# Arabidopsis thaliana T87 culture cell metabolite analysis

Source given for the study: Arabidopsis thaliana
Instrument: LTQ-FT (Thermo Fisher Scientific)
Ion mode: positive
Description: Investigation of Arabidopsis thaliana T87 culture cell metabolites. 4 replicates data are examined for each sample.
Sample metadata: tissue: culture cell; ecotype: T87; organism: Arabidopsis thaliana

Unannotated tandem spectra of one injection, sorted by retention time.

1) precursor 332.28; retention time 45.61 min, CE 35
135.17 6
191.06 92
297.19 100

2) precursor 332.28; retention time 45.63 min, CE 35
135.25 6
191.06 92
297.09 100

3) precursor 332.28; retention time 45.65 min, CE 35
135.18 7
191.13 93
297.17 100

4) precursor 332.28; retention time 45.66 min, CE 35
135.16 7
191.08 99
297.08 100

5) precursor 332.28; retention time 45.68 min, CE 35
135.09 6
191.14 99
297.12 100

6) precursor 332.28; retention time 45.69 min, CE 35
135.15 6
191.00 91
297.08 100

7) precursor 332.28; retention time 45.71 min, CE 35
135.19 7
191.05 100
297.09 99

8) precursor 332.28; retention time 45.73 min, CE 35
135.24 7
191.02 96
297.08 100

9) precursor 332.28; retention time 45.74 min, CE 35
135.14 6
191.09 92
297.09 100

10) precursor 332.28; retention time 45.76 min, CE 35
135.10 6
191.08 98
297.13 100

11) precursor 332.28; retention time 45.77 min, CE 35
135.17 6
191.03 90
297.15 100

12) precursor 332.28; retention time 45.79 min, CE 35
135.17 8
191.05 96
297.11 100

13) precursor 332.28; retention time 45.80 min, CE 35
135.09 7
191.07 96
297.13 100

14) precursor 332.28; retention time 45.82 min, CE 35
135.14 6
191.05 95
297.14 100

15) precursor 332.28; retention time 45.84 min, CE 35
135.17 7
191.04 94
297.14 100

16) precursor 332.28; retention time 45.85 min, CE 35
135.12 8
191.08 96
297.12 100

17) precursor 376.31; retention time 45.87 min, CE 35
133.12 11
151.10 100
191.11 4
341.15 43
359.14 3

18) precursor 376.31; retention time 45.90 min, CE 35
133.11 12
151.03 100
191.09 4
341.11 49

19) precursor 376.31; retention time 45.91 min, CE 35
133.05 10
151.10 100
191.07 6
297.17 4
341.14 41
359.30 3

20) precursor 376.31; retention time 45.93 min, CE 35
133.08 11
151.02 100
191.03 6
297.21 6
341.13 42

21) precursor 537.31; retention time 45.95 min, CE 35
185.04 54
203.11 100
259.06 96
260.21 7
277.52 27
278.37 13
279.49 13
281.16 11
355.46 6
375.27 58
376.40 23
398.31 15
429.15 10
459.02 21
481.71 12
490.51 5
491.75 6
518.94 32

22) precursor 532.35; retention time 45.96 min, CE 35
243.37 4
261.18 12
335.30 12
353.13 86
497.20 100
513.93 4
514.95 37

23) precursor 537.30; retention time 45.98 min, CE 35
185.05 66
203.16 100
204.23 16
259.11 48
277.38 24
278.27 18
279.34 6
281.84 4
293.24 7
303.30 7
310.01 7
375.14 75
376.21 24
429.25 6
450.26 6
481.11 20
489.07 4
519.24 12

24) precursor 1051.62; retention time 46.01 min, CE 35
534.63 18
535.56 12
537.36 100
791.49 22
792.32 34

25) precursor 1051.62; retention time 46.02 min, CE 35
534.60 11
535.57 7
537.30 100
791.40 12
792.12 21
792.88 6

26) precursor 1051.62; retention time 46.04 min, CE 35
534.62 23
535.45 11
537.41 100
791.56 41
792.31 38
793.37 3

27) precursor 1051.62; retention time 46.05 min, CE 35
534.63 19
535.35 7
536.27 4
537.28 100
791.52 30
792.23 36
793.16 3

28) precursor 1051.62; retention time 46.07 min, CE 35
534.64 47
535.35 18
536.02 5
537.29 40
791.55 100
792.33 86

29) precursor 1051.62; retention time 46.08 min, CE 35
534.65 19
535.48 9
537.31 100
791.57 29
792.37 27

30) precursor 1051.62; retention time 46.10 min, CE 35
534.63 16
535.39 9
537.31 100
791.49 24
792.14 22
792.85 11

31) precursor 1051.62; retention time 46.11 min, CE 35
534.28 16
534.98 36
536.07 4
537.37 100
791.48 61
792.30 65
793.47 3

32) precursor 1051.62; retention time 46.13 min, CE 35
534.61 15
535.45 8
537.33 100
791.48 29
792.30 28

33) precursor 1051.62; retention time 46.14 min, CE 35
534.62 16
535.47 9
536.74 5
537.40 100
791.53 20
792.30 32
793.33 4

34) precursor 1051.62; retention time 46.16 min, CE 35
534.60 14
535.31 6
537.28 100
791.00 4
791.91 40
792.87 9

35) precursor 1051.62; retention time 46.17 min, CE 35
534.64 16
535.47 9
537.31 100
791.52 34
792.33 33
793.18 4

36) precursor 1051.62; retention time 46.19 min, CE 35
534.70 13
535.50 8
537.34 100
791.46 21
792.28 28

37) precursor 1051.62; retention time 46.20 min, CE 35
534.29 4
535.09 12
537.32 100
791.46 23
792.37 17

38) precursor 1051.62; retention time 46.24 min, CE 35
534.56 5
535.38 3
537.28 100
791.92 15
792.74 3

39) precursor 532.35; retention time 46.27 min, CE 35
243.30 4
261.22 10
335.31 13
353.12 88
497.29 100
514.02 5
514.90 28

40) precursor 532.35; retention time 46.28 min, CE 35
243.28 4
261.16 9
335.21 12
353.17 83
497.18 100
514.01 5
514.95 31

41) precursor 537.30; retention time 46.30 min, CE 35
185.03 17
203.04 100
204.15 7
259.12 77
272.97 5
277.55 9
278.23 8
331.26 5
357.45 5
375.15 58
376.17 18
424.27 5
429.20 6
430.67 4
481.36 7
489.22 8
501.45 10
519.58 21

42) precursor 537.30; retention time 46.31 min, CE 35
185.14 20
203.06 72
259.17 100
266.91 8
302.86 13
306.35 12
317.37 10
361.39 21
375.36 72
425.31 6
429.34 6
477.37 10
480.88 7
494.33 19
501.30 7
519.08 8
526.34 8
527.41 17

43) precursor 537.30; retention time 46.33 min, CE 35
185.14 24
199.23 9
203.07 100
259.10 51
260.04 29
278.47 11
287.16 11
306.08 12
331.14 12
375.27 62
376.40 14
425.39 9
453.76 16
480.22 13
481.32 39
494.93 17
502.88 23
519.41 15

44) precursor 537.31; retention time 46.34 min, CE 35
185.04 19
203.14 100
243.32 13
259.21 79
269.38 22
277.25 16
278.46 9
281.27 23
314.79 17
357.01 11
375.33 64
376.19 15
481.32 24
482.81 10
491.58 15
495.19 7
517.38 10
519.23 25

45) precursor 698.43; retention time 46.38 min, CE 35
265.23 5
339.36 24
357.13 100
500.76 8
501.39 66
518.05 13
518.71 58
537.44 13
538.45 3
663.25 44
680.71 29

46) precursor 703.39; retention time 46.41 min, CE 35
365.19 6
541.38 100
542.37 33
543.40 4
573.45 24
574.51 9
685.05 15
686.04 3

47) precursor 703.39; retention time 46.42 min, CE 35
365.11 7
421.19 4
541.40 100
542.36 33
543.42 4
573.38 27
574.45 8
685.08 15
686.21 5

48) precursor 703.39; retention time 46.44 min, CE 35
365.24 6
421.16 4
541.34 100
542.32 27
543.32 5
573.41 29
574.51 11
685.15 19

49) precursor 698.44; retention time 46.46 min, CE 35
265.32 5
339.37 21
357.12 100
501.21 67
518.21 19
518.92 51
537.27 15
538.39 4
585.40 4
650.96 4
662.57 11
663.31 36
679.42 5
680.73 29

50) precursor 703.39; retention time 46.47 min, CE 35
365.18 6
421.18 4
541.39 100
542.35 32
543.48 4
573.43 40
574.44 18
684.44 3
685.07 28
686.07 5

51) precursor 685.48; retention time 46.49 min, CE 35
317.31 9
340.98 3
428.98 6
573.43 100
638.14 4

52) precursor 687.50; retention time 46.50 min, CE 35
317.22 6
573.42 63
574.46 71
575.43 100

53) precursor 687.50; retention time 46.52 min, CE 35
317.33 6
573.45 59
574.45 69
575.45 100
651.33 3
667.30 3
668.45 3

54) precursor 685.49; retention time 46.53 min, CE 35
317.29 6
429.00 5
571.28 3
573.39 100
667.41 3

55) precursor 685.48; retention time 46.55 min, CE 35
317.33 9
429.02 6
573.42 100
638.57 3
667.39 4

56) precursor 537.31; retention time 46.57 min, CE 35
185.06 28
203.04 74
204.16 19
259.09 100
281.14 62
287.17 15
375.22 61
425.18 49
429.33 21
465.25 20
489.48 16
491.29 54
496.21 25
501.19 39
517.66 44
518.96 89
519.84 27
520.50 32

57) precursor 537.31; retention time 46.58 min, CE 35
185.10 18
203.05 40
259.03 100
281.08 21
282.30 25
331.21 18
375.33 77
424.04 24
425.23 38
426.13 14
429.36 18
481.25 15
491.97 17
495.95 43
501.16 19
517.64 25
518.69 44
519.72 28

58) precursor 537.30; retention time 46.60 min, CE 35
185.25 14
203.14 45
243.36 18
259.19 43
281.01 30
281.98 18
287.23 18
371.58 16
375.32 100
425.10 23
482.38 15
491.02 18
495.26 15
500.18 16
501.24 15
518.19 19
519.08 28
520.19 15

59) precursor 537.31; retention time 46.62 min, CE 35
185.06 19
199.23 19
203.21 76
227.38 17
243.04 15
259.14 74
275.21 15
331.35 20
375.23 94
425.27 27
489.79 16
491.30 23
494.77 39
496.69 24
509.38 23
518.45 100
519.46 88
520.41 16

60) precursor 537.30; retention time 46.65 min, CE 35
184.96 19
203.07 19
233.22 6
259.24 54
276.95 8
281.03 12
287.17 6
346.72 7
375.30 100
376.42 34
425.28 7
429.18 12
454.37 7
466.12 5
481.50 16
501.49 21
518.01 8
519.19 45

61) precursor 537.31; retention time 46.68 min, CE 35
185.19 21
259.17 26
277.42 21
278.26 6
307.54 4
316.15 6
317.15 8
375.33 100
376.31 9
417.89 10
459.48 5
481.17 19
482.25 9
492.95 8
508.19 7
518.23 10
519.29 26
520.37 9

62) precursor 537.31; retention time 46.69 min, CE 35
185.06 72
259.29 41
260.27 5
261.15 9
277.34 19
278.21 10
375.31 100
376.28 30
429.43 7
430.20 6
454.43 14
467.88 6
481.35 14
482.38 6
491.29 9
502.95 9
505.13 11
519.45 17

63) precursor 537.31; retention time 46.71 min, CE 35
184.97 41
185.94 4
259.03 18
277.73 31
281.04 12
302.40 7
307.25 7
357.14 4
375.40 100
376.34 20
395.84 12
417.40 7
425.36 7
454.33 16
503.24 8
518.89 34
520.01 28
526.26 4

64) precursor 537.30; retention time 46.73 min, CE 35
173.27 5
185.20 12
203.15 7
259.26 19
277.77 49
278.40 5
281.10 7
303.21 9
337.27 14
354.42 11
361.51 5
375.23 100
376.20 18
429.04 5
454.30 18
481.40 30
519.07 21
520.41 8

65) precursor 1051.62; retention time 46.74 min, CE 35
534.80 5
537.28 100
791.53 8
792.42 9

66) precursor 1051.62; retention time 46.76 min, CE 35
534.64 5
535.62 3
537.27 100
791.53 8
792.32 9

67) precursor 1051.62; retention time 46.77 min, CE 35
534.72 6
537.34 100
791.51 6
792.36 10

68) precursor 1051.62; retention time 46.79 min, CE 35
534.64 7
535.53 3
537.33 100
791.53 8
792.32 14

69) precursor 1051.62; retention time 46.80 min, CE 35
534.64 12
535.45 7
537.32 100
791.56 24
792.32 23

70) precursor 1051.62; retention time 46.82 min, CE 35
534.60 7
535.48 3
537.31 100
791.55 13
792.34 15

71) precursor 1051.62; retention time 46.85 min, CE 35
534.62 6
535.46 4
537.29 100
791.52 13
792.33 15

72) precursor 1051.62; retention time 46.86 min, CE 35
534.55 4
537.31 100
791.69 7
792.42 9

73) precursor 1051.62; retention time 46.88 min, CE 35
534.71 4
537.31 100
791.53 7
792.27 8

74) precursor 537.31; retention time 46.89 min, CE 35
185.16 39
246.31 7
259.16 37
269.27 16
277.41 38
278.14 19
279.56 20
281.16 7
346.23 6
375.41 100
376.43 10
396.02 9
429.25 6
454.10 19
479.15 6
481.36 10
519.27 11
520.51 15
